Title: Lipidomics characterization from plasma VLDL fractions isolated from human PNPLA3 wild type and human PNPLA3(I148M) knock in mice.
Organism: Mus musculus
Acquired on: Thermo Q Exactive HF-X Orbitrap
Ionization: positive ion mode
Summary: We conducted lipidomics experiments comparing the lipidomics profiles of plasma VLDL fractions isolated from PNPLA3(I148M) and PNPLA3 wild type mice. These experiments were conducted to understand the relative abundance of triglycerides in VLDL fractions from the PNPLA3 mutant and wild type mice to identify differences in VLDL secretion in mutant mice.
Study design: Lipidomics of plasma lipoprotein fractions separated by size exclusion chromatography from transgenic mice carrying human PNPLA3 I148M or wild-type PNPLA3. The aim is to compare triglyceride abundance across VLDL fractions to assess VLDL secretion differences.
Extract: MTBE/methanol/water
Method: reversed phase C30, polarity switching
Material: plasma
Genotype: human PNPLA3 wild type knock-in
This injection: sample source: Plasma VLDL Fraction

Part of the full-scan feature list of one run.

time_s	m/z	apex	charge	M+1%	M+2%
1043	301.1261	9.6e4	-	-	-
1043	230.1752	9.4e4	-	-	-
1044	217.1197	9.9e4	-	-	-
1045	244.1404	1.6e5	-	-	-
1045	747.5235	9.7e4	-	-	-
1045	302.2337	9.6e4	-	-	-
1046	432.2382	1.2e5	-	-	-
1046	309.1673	1.1e5	-	-	-
1046	365.1924	1.1e5	-	-	-
1046	256.0870	1.1e5	-	-	-
1046	549.4837	9.6e4	-	-	-
1047	665.5997	1.7e5	-	-	-
1047	668.6180	1.3e5	-	-	-
1047	216.1456	1.3e5	-	-	-
1047	277.2022	1.2e5	-	-	-
1047	356.9093	1.1e5	-	-	-
1047	281.2335	9.6e4	-	-	-
1048	211.0927	1.4e5	-	-	-
1048	240.1899	1.4e5	-	-	-
1048	228.1456	1.3e5	-	-	-
1049	615.5804	2.7e5	1	43	-
1049	413.3235	1.1e5	-	-	-
1049	354.2850	9.8e4	-	-	-
1050	593.5981	3.1e5	1	42	-
1050	585.4773	1.2e5	-	-	-
1050	204.1240	1.1e5	-	-	-
1050	335.2554	9.8e4	-	-	-
1051	214.1801	1.6e5	-	-	-
1051	522.5077	1.4e5	-	-	-
1051	209.1648	1.3e5	-	-	-
1051	589.6036	1.3e5	-	-	-
1051	408.3323	1.1e5	-	-	-
1051	219.1240	1.0e5	-	-	-
1052	337.1979	1.0e5	-	-	-
1052	373.1832	1.0e5	-	-	-
1054	258.1561	1.2e5	-	-	-
1055	766.6565	4.0e5	1	47	-
1055	771.6117	3.4e5	1	51	-
1055	740.6400	2.3e5	-	-	-
1055	414.2698	1.5e5	-	-	-
1055	307.2490	1.5e5	-	-	-
1055	409.2550	1.2e5	-	-	-
1055	229.1913	1.2e5	-	-	-
1055	740.5792	1.1e5	-	-	-
1055	281.1721	1.6e5	-	-	-
1055	745.5956	1.6e5	-	-	-
1055	390.2979	1.1e5	-	-	-
1056	337.1379	1.6e5	-	-	-
1056	246.1204	1.4e5	-	-	-
1056	286.2376	1.2e5	-	-	-
1056	251.1253	1.2e5	-	-	-
1057	578.5706	1.4e5	-	-	-
1057	220.9346	1.4e5	-	-	-
1057	381.3404	1.4e5	-	-	-
1057	293.1970	1.3e5	-	-	-
1057	564.5364	1.2e5	-	-	-
1057	248.1868	1.2e5	-	-	-
1057	506.5130	1.0e5	-	-	-
1057	353.1931	9.6e4	-	-	-
1058	349.2347	1.1e5	-	-	-
1059	224.8958	1.4e5	-	-	-
1059	601.4720	1.4e5	-	-	-
1059	335.2190	1.2e5	-	-	-
1059	203.1504	1.2e5	-	-	-
1059	211.1441	1.1e5	-	-	-
1059	476.3069	1.1e5	-	-	-
1060	956.8760	2.6e5	-	-	-
1060	919.8804	1.9e5	1	59	-
1060	408.3322	1.4e5	-	-	-
1060	256.0869	1.4e5	-	-	-
1060	242.0348	1.2e5	-	-	-
1061	271.1764	1.2e5	-	-	-
1061	606.6023	1.0e5	-	-	-
1062	261.2424	1.1e5	-	-	-
1062	321.2036	9.1e4	-	-	-
1063	228.1168	1.4e5	-	-	-
1063	208.0394	1.3e5	-	-	-
1063	496.3850	1.3e5	-	-	-
1063	215.1755	1.3e5	-	-	-
1063	210.0850	1.1e5	-	-	-
1064	770.6902	1.3e5	-	-	-
1064	265.1325	1.1e5	-	-	-
1064	506.5129	1.0e5	-	-	-
1064	222.1713	9.6e4	-	-	-
1064	790.5896	9.3e4	-	-	-
1065	353.2296	1.2e5	-	-	-
1065	578.5703	1.1e5	-	-	-
1065	311.1446	1.0e5	-	-	-
1065	289.1165	1.0e5	-	-	-
1065	716.5528	9.3e4	-	-	-
1066	676.6030	2.8e5	1	63	-
1066	282.1174	1.5e5	-	-	-
1066	274.2014	1.3e5	-	-	-
1066	409.3719	1.2e5	-	-	-
1066	761.6710	9.9e4	-	-	-
1067	229.1047	1.4e5	-	-	-
1068	965.8649	1.6e5	-	-	-
1068	541.4510	1.2e5	-	-	-
1068	732.5466	1.0e5	-	-	-
1069	267.1929	1.3e5	-	-	-
